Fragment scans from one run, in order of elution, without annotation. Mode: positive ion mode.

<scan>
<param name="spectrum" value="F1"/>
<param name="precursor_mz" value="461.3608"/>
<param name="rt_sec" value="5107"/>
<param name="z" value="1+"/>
<m_z>85.0925 99.1121 113.1367 141.1591 149.0814 155.0979 289.1274 303.1526 307.1342 321.2125</m_z>
<abundance>0.38 0.44 0.06 0.80 0.14 0.63 1.00 0.87 0.31 0.32</abundance>
</scan>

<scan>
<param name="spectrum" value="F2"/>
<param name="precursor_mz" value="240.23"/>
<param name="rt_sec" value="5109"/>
<m_z>82.9634 101.1049 115.0715 136.0888 140.1501 141.0670 142.1450 166.1964 169.2217 169.9097 180.1562 181.0731 182.0099 194.1963 207.2411 208.2192 222.1077 223.0569</m_z>
<abundance>0.15 0.07 0.08 0.12 0.13 0.30 0.14 0.19 0.46 0.12 0.61 0.75 1.00 0.67 0.07 0.08 0.58 0.48</abundance>
</scan>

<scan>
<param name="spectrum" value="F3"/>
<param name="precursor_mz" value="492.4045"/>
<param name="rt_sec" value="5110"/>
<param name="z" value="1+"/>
<m_z>157.1857 179.1698 266.2760 271.2742 351.8725 353.1855 366.2910 381.0754 405.3644 432.4133 433.3425 434.2241 447.4501 458.5176 471.6567 474.4497 475.4492 476.2958</m_z>
<abundance>0.18 0.18 0.10 0.23 0.20 0.10 0.19 0.12 0.13 0.18 0.42 0.23 0.95 0.10 0.10 1.00 0.94 0.33</abundance>
</scan>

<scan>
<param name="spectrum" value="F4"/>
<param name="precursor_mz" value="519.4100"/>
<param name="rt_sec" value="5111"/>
<m_z>337.2294 371.2423 375.3722 378.2899 379.3154 385.1480 387.4485 407.2833 445.3372 459.1498 461.4765 475.4838 483.3235 488.2436 491.4361 501.3348 502.4156 511.0569</m_z>
<abundance>0.24 0.20 0.55 0.24 0.28 0.30 0.20 0.23 0.30 0.32 0.21 0.18 0.24 0.20 0.45 0.94 1.00 0.23</abundance>
</scan>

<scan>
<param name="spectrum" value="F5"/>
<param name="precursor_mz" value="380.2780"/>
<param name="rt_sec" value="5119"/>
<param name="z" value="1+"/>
<m_z>71.0800 108.0467 178.1315 208.1579 213.0808 223.2361 244.0895 247.2426 281.1452 286.0645 287.1151 318.9569 321.2704 322.6955 324.1794 335.2245 338.2514 363.3346</m_z>
<abundance>0.18 0.15 0.16 0.14 0.23 0.20 0.14 0.23 0.17 0.14 0.18 0.42 1.00 0.74 0.34 0.19 0.20 0.99</abundance>
</scan>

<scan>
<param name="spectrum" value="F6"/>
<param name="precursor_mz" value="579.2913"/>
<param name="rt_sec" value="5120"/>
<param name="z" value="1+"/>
<m_z>301.1165 562.6912</m_z>
<abundance>1.00 0.26</abundance>
</scan>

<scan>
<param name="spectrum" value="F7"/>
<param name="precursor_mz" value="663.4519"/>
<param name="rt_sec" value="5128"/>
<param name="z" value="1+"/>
<m_z>551.3872 607.4246 646.7949</m_z>
<abundance>0.12 1.00 0.08</abundance>
</scan>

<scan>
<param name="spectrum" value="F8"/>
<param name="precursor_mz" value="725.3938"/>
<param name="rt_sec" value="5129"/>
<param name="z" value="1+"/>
<m_z>340.0231 351.3510 361.3605 364.3541 365.3667 591.4181 594.7648 605.6968 608.8163 626.9755 627.7258 665.9795 666.6282 667.6215 706.8306 707.7789 708.6376 717.3217</m_z>
<abundance>0.22 1.00 0.15 0.27 0.24 0.12 0.10 0.11 0.82 0.11 0.37 0.10 0.96 0.12 0.30 0.44 0.67 0.14</abundance>
</scan>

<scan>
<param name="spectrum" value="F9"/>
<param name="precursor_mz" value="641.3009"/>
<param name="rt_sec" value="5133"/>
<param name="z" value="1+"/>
<m_z>249.3046 267.2736 339.9924 623.0485 624.1732</m_z>
<abundance>0.06 0.58 0.18 0.14 1.00</abundance>
</scan>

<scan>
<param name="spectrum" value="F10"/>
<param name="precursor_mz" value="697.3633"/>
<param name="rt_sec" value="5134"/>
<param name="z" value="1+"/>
<m_z>137.1554 305.3708 309.2257 311.3169 323.2552 340.1228 550.4093 552.7410 567.0399 573.4477 580.6577 599.6280 612.4615 639.5547 667.6482 678.9665 680.2474 688.3009</m_z>
<abundance>0.06 0.30 0.05 0.15 1.00 0.30 0.05 0.05 0.07 0.05 0.19 0.09 0.04 0.06 0.06 0.14 0.95 0.07</abundance>
</scan>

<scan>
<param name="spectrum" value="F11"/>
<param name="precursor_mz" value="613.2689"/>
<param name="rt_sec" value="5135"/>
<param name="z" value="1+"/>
<m_z>239.2843 264.2411 340.0844 356.0931 357.1815 358.0723 387.7081 469.8862 553.5076 594.4651 596.0655</m_z>
<abundance>0.28 0.06 0.15 0.04 0.07 0.09 0.05 0.06 0.07 0.07 1.00</abundance>
</scan>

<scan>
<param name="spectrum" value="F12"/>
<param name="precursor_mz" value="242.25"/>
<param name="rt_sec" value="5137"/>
<m_z>143.1311 169.0807 182.0361 183.0146 184.1541 196.2298 200.2090 224.2216 225.0246</m_z>
<abundance>0.43 0.05 0.54 0.21 1.00 0.16 0.10 0.21 0.13</abundance>
</scan>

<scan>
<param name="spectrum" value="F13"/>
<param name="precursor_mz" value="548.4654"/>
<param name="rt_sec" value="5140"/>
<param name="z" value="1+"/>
<m_z>179.2194 203.0130 230.1028 265.1384 270.2257 348.3556 409.1660 419.3095 432.9324 475.3633 486.2382 489.8265 490.5631 491.2820 513.4226 530.4045 531.2943 532.1456</m_z>
<abundance>0.29 0.13 0.15 0.14 0.18 0.13 0.12 0.19 0.16 0.17 0.13 0.24 0.18 0.14 0.15 1.00 0.66 0.13</abundance>
</scan>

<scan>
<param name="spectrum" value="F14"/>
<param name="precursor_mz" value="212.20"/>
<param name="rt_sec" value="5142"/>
<m_z>58.0184 88.0938 112.0926 122.0715 124.0670 127.0767 136.1165 137.1404 138.1726 152.0745 156.1375 169.2019 171.0726 180.2149 183.2247 194.0876 195.1536 196.0985</m_z>
<abundance>0.74 0.10 0.11 0.10 0.08 0.11 0.33 0.19 0.27 0.68 0.08 0.28 0.08 0.16 0.13 0.66 1.00 0.13</abundance>
</scan>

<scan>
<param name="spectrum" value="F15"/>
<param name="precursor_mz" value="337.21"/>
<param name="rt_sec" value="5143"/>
<m_z>99.0904 127.1388 138.0657 149.0584 179.1253 189.1672 193.0758 203.2528 217.2179 233.2701 234.0490 240.1068 245.3034 249.2844 277.0875 301.1762 319.2927 335.2534</m_z>
<abundance>0.07 0.06 0.08 0.23 0.11 0.10 0.10 0.11 0.07 0.28 0.11 0.13 0.11 0.26 0.43 0.08 1.00 0.07</abundance>
</scan>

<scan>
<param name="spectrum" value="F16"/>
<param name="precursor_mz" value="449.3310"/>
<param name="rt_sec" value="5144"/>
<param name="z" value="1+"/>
<m_z>85.0974 99.1322 100.0952 123.0860 143.1861 150.0968 151.0819 167.0233 289.1721 290.1930 291.2164 307.2789 308.2521 309.2988 391.3593 405.3433 431.3371</m_z>
<abundance>0.31 0.29 0.14 0.05 0.23 0.06 0.05 0.04 0.37 1.00 0.86 0.13 0.43 0.65 0.12 0.06 0.22</abundance>
</scan>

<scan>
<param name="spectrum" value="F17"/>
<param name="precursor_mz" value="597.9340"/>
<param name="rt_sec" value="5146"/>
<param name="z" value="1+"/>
<m_z>133.0257 262.2415 293.2224 302.2221 333.2529 407.9099 469.3565 474.3078 520.2235 537.5989 538.3531 539.4746 540.3917 562.4506 579.5150 580.4141 581.4651 589.4677</m_z>
<abundance>0.18 0.18 0.17 0.27 0.17 0.20 0.17 0.17 0.27 0.47 0.34 0.30 0.42 0.18 0.48 0.49 1.00 0.36</abundance>
</scan>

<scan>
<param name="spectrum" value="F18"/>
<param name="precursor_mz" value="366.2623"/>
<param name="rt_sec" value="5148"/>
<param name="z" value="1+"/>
<m_z>152.8632 155.0956 161.9374 197.0593 204.1415 234.1066 259.2024 259.9767 356.7654</m_z>
<abundance>0.32 0.25 0.30 1.00 0.31 0.32 0.26 0.23 0.31</abundance>
</scan>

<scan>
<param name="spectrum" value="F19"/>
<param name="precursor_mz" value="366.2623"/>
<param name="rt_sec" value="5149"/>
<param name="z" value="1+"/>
<m_z>106.1333 122.9925 150.1826 184.2191 265.1957 278.3099 282.0940 306.2154 307.2372 308.9296 310.1125 322.3372 323.9584 331.3768 338.7905 340.0946 349.4304 350.2483</m_z>
<abundance>0.07 0.08 0.09 0.06 0.06 0.06 0.11 0.15 0.17 1.00 0.12 0.43 0.24 0.13 0.11 0.13 0.53 0.10</abundance>
</scan>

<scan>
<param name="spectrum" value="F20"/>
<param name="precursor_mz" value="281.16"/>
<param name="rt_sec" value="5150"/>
<m_z>115.0249 119.9959 149.0232 150.0263 151.0276 174.1370 191.9865 203.0082</m_z>
<abundance>0.14 0.12 0.79 0.96 1.00 0.15 0.14 0.13</abundance>
</scan>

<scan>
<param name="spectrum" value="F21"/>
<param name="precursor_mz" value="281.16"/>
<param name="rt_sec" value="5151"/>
<m_z>149.0419 150.0771 151.0316 205.0543 206.1086 207.0983 263.2430 264.1621</m_z>
<abundance>0.09 0.16 0.10 0.28 0.35 1.00 0.11 0.05</abundance>
</scan>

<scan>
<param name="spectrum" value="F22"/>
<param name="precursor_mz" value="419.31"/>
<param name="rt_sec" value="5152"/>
<m_z>99.1074 127.0886 149.0053 229.2137 261.1151 265.2720 275.0498 279.2162 289.1435 293.2083 335.1737 359.7149 361.0446 362.0243 363.2857 377.1122 401.3651 402.1673</m_z>
<abundance>0.06 0.87 0.35 0.06 0.45 0.07 1.00 0.24 0.42 0.31 0.13 0.09 0.17 0.06 0.16 0.06 0.26 0.11</abundance>
</scan>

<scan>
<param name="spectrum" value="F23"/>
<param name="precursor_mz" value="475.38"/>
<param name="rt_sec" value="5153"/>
<m_z>95.9366 100.1207 149.0231 211.2661 277.2208 304.3738 320.3776 358.1999 363.1682 365.6775</m_z>
<abundance>0.08 0.08 1.00 0.09 0.12 0.09 0.09 0.10 0.11 0.11</abundance>
</scan>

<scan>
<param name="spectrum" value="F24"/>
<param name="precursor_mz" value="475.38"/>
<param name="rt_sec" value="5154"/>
<m_z>83.0984 141.1531 149.0777 289.1814 303.2872 307.2539 317.1853 321.2074 335.2582 363.2814 417.2453 419.3132 433.3322 435.0355 444.2938 457.3724 458.7049 459.3706</m_z>
<abundance>0.25 0.52 0.24 0.53 0.43 0.25 0.34 0.30 0.38 0.09 0.11 1.00 0.09 0.09 0.23 0.36 0.14 0.61</abundance>
</scan>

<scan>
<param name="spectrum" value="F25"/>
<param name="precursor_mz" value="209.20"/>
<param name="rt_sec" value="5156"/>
<m_z>148.9790 166.9890 182.1916 190.9945</m_z>
<abundance>1.00 0.57 0.09 0.86</abundance>
</scan>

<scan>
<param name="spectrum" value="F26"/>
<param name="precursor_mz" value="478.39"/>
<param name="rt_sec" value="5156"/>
<m_z>102.1273 167.9932 263.8984 304.9026 322.9134 360.8376 418.8553 419.8512</m_z>
<abundance>0.08 0.09 0.04 0.21 0.22 0.32 0.07 1.00</abundance>
</scan>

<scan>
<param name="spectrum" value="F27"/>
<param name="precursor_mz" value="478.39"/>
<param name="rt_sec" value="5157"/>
<m_z>168.0345 319.2743 322.3477 343.1395 365.4134 389.0740 393.9683 408.4537 417.3922 418.1999 419.1931 420.3171 433.3522 437.0291 444.3960 460.3415 461.3457 464.2846</m_z>
<abundance>0.20 0.09 0.13 0.15 0.10 0.20 0.17 0.08 0.08 0.20 0.39 0.18 0.22 0.14 0.12 1.00 0.67 0.09</abundance>
</scan>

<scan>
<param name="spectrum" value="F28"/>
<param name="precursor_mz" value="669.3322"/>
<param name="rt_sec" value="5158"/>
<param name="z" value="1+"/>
<m_z>277.2633 295.2070 311.3174 339.9866 436.0411 550.7859 552.5683 609.7694 650.9050 652.1224 652.9628</m_z>
<abundance>0.06 0.82 0.04 0.25 0.04 0.07 0.13 0.05 0.06 1.00 0.08</abundance>
</scan>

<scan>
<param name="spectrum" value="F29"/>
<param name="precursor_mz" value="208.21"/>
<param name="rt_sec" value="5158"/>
<m_z>182.1902</m_z>
<abundance>1.00</abundance>
</scan>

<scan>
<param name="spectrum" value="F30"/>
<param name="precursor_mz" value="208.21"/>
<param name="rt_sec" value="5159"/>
<m_z>119.0284 139.0549 149.0218 152.1148 166.1133 166.9996 167.9523 190.0246 191.1522</m_z>
<abundance>0.12 0.48 0.68 0.10 0.39 1.00 0.06 0.07 0.81</abundance>
</scan>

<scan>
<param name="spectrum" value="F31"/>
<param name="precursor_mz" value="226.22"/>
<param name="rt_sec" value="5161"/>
<m_z>58.0525 86.0810 123.1423 152.1815 155.2010 169.1940 183.0798 184.2063 185.0456 193.1951 208.2271</m_z>
<abundance>0.22 0.67 0.09 0.17 0.14 0.59 0.11 0.09 0.17 0.11 1.00</abundance>
</scan>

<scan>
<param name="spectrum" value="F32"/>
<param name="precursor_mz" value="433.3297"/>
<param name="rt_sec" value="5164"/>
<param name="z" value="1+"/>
<m_z>127.1097 141.1197 148.9930 275.1443 289.1219 293.1590 307.1926 321.0537 322.9164 415.2598 416.2443</m_z>
<abundance>0.71 0.80 0.17 0.97 1.00 0.28 0.30 0.08 0.04 0.07 0.06</abundance>
</scan>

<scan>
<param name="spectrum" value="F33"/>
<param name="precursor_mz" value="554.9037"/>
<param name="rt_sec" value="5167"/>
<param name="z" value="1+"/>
<m_z>470.4260 497.2856 536.5916 537.8757</m_z>
<abundance>0.12 0.05 0.31 1.00</abundance>
</scan>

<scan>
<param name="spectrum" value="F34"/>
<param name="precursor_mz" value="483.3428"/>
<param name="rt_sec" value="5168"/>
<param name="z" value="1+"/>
<m_z>171.0909 227.2585 228.1122 301.1718 329.2232 336.7780 343.1900 347.0648 353.4181 397.9286 423.3998 424.2660 424.9950 426.2734 441.3835 465.4182 466.3997</m_z>
<abundance>0.18 0.31 0.21 0.17 0.68 0.16 0.56 0.23 0.17 0.38 0.46 0.48 0.31 0.58 0.23 0.82 1.00</abundance>
</scan>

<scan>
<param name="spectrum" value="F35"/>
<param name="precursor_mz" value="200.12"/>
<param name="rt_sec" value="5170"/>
<m_z>85.0190 103.0849 140.1263 154.1212 158.0808 159.0729 159.9998 165.2130 177.0867 182.1658 183.0503 184.0941</m_z>
<abundance>0.07 0.18 0.62 0.60 0.26 0.16 0.05 0.13 0.06 0.26 1.00 0.07</abundance>
</scan>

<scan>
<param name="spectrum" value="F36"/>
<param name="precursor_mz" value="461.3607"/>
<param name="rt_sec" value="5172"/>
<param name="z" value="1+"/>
<m_z>85.1010 99.0837 141.0915 149.0149 155.1358 289.0323 303.1158 307.2147 321.2121</m_z>
<abundance>0.35 0.49 0.86 0.11 0.66 1.00 0.87 0.39 0.38</abundance>
</scan>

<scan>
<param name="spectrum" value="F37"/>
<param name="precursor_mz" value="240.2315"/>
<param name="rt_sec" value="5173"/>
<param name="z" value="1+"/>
<m_z>153.0734 162.1781 164.2076 166.1743 179.1961 180.2044 181.1253 182.1511 193.1838 196.1101 208.1665 209.0296 212.1956 223.2782</m_z>
<abundance>0.06 0.08 0.18 0.10 0.05 1.00 0.68 0.78 0.04 0.17 0.19 0.04 0.19 0.87</abundance>
</scan>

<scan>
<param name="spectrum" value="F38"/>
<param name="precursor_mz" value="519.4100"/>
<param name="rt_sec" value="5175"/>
<m_z>151.0669 281.3043 332.2834 340.3781 351.1888 360.7657 377.1484 407.2816 425.3907 434.1709 458.8872 460.1366 461.4988 500.2406 501.6588 502.5783 503.3465 513.7871</m_z>
<abundance>0.16 0.25 0.16 0.30 0.16 0.17 0.13 0.17 0.14 0.19 0.40 0.52 0.31 0.12 1.00 0.68 0.76 0.28</abundance>
</scan>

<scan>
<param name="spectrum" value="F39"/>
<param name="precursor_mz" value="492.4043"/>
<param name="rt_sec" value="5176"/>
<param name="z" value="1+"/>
<m_z>210.9799 270.2802 270.9724 307.1352 311.3422 341.6863 357.2175 405.4105 432.0601 433.9372 434.9734 447.4102 450.4062 461.2152 470.0342 474.5027 475.3991 483.7307</m_z>
<abundance>0.22 0.37 0.18 0.32 0.12 0.17 0.33 0.18 0.19 0.16 0.20 0.81 0.14 0.16 0.31 1.00 0.48 0.23</abundance>
</scan>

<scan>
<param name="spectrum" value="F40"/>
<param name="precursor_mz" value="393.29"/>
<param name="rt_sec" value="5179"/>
<m_z>71.1021 149.0130 149.9901 151.0673 165.0750 169.0541 239.2238 262.2632 263.1903 279.2601 281.2249 333.2426 335.2827 336.3307 337.3832 351.3893 375.3295 376.3084</m_z>
<abundance>0.09 0.40 0.44 0.30 0.05 0.07 0.07 0.05 0.10 0.07 0.70 0.07 0.08 0.04 0.05 0.05 0.41 1.00</abundance>
</scan>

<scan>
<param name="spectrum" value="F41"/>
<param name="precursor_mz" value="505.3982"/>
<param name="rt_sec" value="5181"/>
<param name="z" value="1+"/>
<m_z>179.1790 339.2325 355.1771 363.1767 379.3492 382.2928 393.2608 403.4697 445.4502 446.3282 448.2451 454.2345 461.3365 463.3133 469.5240 487.9022 488.6897 497.0951</m_z>
<abundance>0.24 0.28 0.18 0.25 0.24 0.23 0.28 0.22 0.39 0.20 0.34 0.18 0.24 0.29 0.28 0.92 0.37 1.00</abundance>
</scan>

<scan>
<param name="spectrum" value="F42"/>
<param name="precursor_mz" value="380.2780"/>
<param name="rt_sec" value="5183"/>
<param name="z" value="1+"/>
<m_z>108.0881 108.9909 155.0898 179.1954 180.1710 193.0357 268.1945 288.2586 295.1453 297.9986 320.3464 321.0635 322.3560 324.1345 345.2789 349.2275 362.3913 363.3946</m_z>
<abundance>0.28 0.13 0.11 0.08 0.18 0.22 0.22 0.29 0.27 0.23 0.12 0.20 0.18 0.20 0.22 0.08 1.00 0.36</abundance>
</scan>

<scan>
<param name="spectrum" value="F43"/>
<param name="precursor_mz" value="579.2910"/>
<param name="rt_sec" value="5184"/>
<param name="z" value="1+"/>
<m_z>301.1095 562.6570</m_z>
<abundance>1.00 0.11</abundance>
</scan>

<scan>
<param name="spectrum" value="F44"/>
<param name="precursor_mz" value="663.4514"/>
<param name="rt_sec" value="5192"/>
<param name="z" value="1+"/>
<m_z>551.3784 607.4557 646.8514</m_z>
<abundance>0.15 1.00 0.06</abundance>
</scan>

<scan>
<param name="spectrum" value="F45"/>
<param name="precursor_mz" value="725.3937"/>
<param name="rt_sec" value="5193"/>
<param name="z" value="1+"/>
<m_z>340.1036 351.4260 361.3773 364.3422 365.4234 471.3470 580.8201 584.6475 594.8502 608.8190 627.6580 640.4626 665.6620 666.5855 690.7781 706.5882 708.2014 708.8478</m_z>
<abundance>0.10 0.68 0.05 0.22 0.05 0.05 0.06 0.05 0.09 0.34 0.42 0.14 0.11 0.41 0.05 0.11 1.00 0.05</abundance>
</scan>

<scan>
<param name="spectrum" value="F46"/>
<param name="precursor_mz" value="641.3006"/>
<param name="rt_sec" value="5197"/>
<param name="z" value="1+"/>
<m_z>267.2669 340.1462 469.3567 524.7670 581.2827 595.5967 623.2349 624.3501</m_z>
<abundance>0.66 0.27 0.05 0.08 0.05 0.05 0.11 1.00</abundance>
</scan>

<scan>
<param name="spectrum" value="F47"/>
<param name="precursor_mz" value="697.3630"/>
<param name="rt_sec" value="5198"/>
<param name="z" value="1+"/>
<m_z>311.3362 323.2722 340.0650 550.5849 552.6011 573.6477 580.6996 594.1537 599.5640 609.7927 612.5900 639.5096 678.8505 679.7690 680.4423</m_z>
<abundance>0.12 0.96 0.45 0.05 0.17 0.06 0.16 0.05 0.06 0.05 0.04 0.10 0.14 0.29 1.00</abundance>
</scan>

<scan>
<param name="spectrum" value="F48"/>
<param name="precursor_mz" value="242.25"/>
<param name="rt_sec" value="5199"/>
<m_z>71.9299 143.1881 151.1697 165.0197 182.0944 182.9396 184.2088 198.0142 214.2274 224.2192 225.1839</m_z>
<abundance>0.05 0.67 0.05 0.05 0.48 0.24 1.00 0.04 0.07 0.24 0.27</abundance>
</scan>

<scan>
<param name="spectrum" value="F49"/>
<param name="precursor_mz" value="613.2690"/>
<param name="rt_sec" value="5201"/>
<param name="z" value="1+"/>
<m_z>239.3042 340.0962 356.1300 357.1319 566.6078 569.5625 594.8067 595.5759 596.3702</m_z>
<abundance>0.42 0.13 0.07 0.08 0.04 0.04 0.07 0.39 1.00</abundance>
</scan>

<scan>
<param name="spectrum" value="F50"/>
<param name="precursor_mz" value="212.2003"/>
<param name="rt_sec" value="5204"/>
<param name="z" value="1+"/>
<m_z>108.0616 121.0365 124.1275 126.1646 134.9541 138.0236 139.1840 152.1554 153.0674 155.1496 166.0720 168.1851 169.1399 178.2176 195.1147 195.8694</m_z>
<abundance>0.16 0.09 0.38 0.50 0.04 0.31 0.12 1.00 0.77 0.55 0.51 0.17 0.13 0.17 0.49 0.10</abundance>
</scan>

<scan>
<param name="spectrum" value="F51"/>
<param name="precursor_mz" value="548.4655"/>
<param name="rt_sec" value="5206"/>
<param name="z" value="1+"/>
<m_z>327.3389 352.3265 411.9925 431.4918 446.6729 462.7583 463.7515 475.2031 489.2751 490.4398 491.2924 492.3283 504.3507 511.8524 513.3182 516.2706 530.4641 531.4166</m_z>
<abundance>0.14 0.11 0.15 0.11 0.09 0.14 0.19 0.11 0.21 0.49 0.16 0.12 0.09 0.16 0.15 0.15 0.80 1.00</abundance>
</scan>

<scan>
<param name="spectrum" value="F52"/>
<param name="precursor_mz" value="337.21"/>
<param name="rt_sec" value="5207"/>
<m_z>97.1214 180.1729 189.1781 199.2384 201.0294 203.1919 207.1144 248.0040 261.0751 262.3097 263.2520 277.3386 279.2219 291.1556 293.3272 295.2821 301.3672 319.3650</m_z>
<abundance>0.13 0.21 0.21 0.15 0.28 0.26 0.25 0.32 0.23 0.15 0.82 0.42 0.51 0.17 0.27 0.28 0.30 1.00</abundance>
</scan>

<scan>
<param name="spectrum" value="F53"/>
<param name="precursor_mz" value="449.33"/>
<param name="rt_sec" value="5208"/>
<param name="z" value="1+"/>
<m_z>141.1256 142.1293 143.1177 149.0067 289.3168 290.2361 291.1766 308.2167 309.3125 389.2003 433.0566</m_z>
<abundance>1.00 0.70 0.19 0.05 0.38 0.80 0.86 0.29 0.39 0.04 0.06</abundance>
</scan>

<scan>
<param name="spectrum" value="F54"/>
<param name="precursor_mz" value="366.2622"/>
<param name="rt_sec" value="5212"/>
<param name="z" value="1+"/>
<m_z>197.0586 238.0753 366.2603</m_z>
<abundance>1.00 0.37 0.69</abundance>
</scan>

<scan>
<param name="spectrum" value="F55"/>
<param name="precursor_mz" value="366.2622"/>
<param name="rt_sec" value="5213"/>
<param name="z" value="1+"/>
<m_z>97.1251 197.1410 207.2089 212.2597 265.2081 268.3034 288.2480 299.2036 308.3824 309.0813 310.2311 320.3430 322.2795 323.2797 331.2714 340.1743 348.2587 349.4125</m_z>
<abundance>0.05 0.08 0.16 0.13 0.05 0.08 0.07 0.08 0.15 0.34 0.07 0.07 0.34 0.09 0.13 0.11 0.26 1.00</abundance>
</scan>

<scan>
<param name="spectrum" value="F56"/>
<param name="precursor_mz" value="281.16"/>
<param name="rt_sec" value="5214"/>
<m_z>149.0234 150.0264 151.0278</m_z>
<abundance>0.47 1.00 0.79</abundance>
</scan>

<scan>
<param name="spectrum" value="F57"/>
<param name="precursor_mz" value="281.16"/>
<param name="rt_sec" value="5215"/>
<m_z>148.9985 149.9917 151.1021 205.0752 206.1050 207.0718 263.1723 264.1746</m_z>
<abundance>0.10 0.09 0.16 0.26 0.55 1.00 0.11 0.09</abundance>
</scan>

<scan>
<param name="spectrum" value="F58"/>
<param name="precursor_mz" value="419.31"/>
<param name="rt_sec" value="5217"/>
<m_z>113.1366 127.1573 141.1428 149.0074 261.1031 275.1599 279.1259 289.1056 293.1772 307.3143 359.1333 361.1099 362.0246 363.3311 383.2478 401.3922 402.2280 410.8637</m_z>
<abundance>0.21 0.62 0.15 0.16 0.43 1.00 0.05 0.33 0.16 0.05 0.13 0.07 0.08 0.04 0.04 0.13 0.12 0.06</abundance>
</scan>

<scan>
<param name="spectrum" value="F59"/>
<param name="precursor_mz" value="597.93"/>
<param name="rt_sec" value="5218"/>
<m_z>337.0504 394.4304 408.3586 426.2869 446.9382 452.2234 466.3801 468.0717 477.4015 480.5630 513.1973 537.9774 540.4117 571.5994 578.0555 579.3444 580.5002 581.5139</m_z>
<abundance>0.12 0.11 0.12 0.21 0.18 0.17 0.13 0.13 0.14 0.32 0.28 0.18 0.57 0.15 0.16 0.13 0.96 1.00</abundance>
</scan>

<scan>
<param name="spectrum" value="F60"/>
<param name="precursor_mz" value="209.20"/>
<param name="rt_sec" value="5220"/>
<m_z>139.1402 149.0230 167.0680 182.2182 191.0263</m_z>
<abundance>0.06 1.00 0.57 0.11 0.85</abundance>
</scan>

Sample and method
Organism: Homo sapiens
Mass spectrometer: LTQ Orbitrap Velos
Sample: extract: MPLEx chloroform phase (lipids); material: primary human microvascular endothelial cells; treatment: mock infection; method: lipidomics, positive mode, HSS T3 column, LTQ Orbitrap Velos; time: 12 h
Project: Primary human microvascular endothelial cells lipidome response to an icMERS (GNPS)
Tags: omics, lipidomics, MERS-CoV
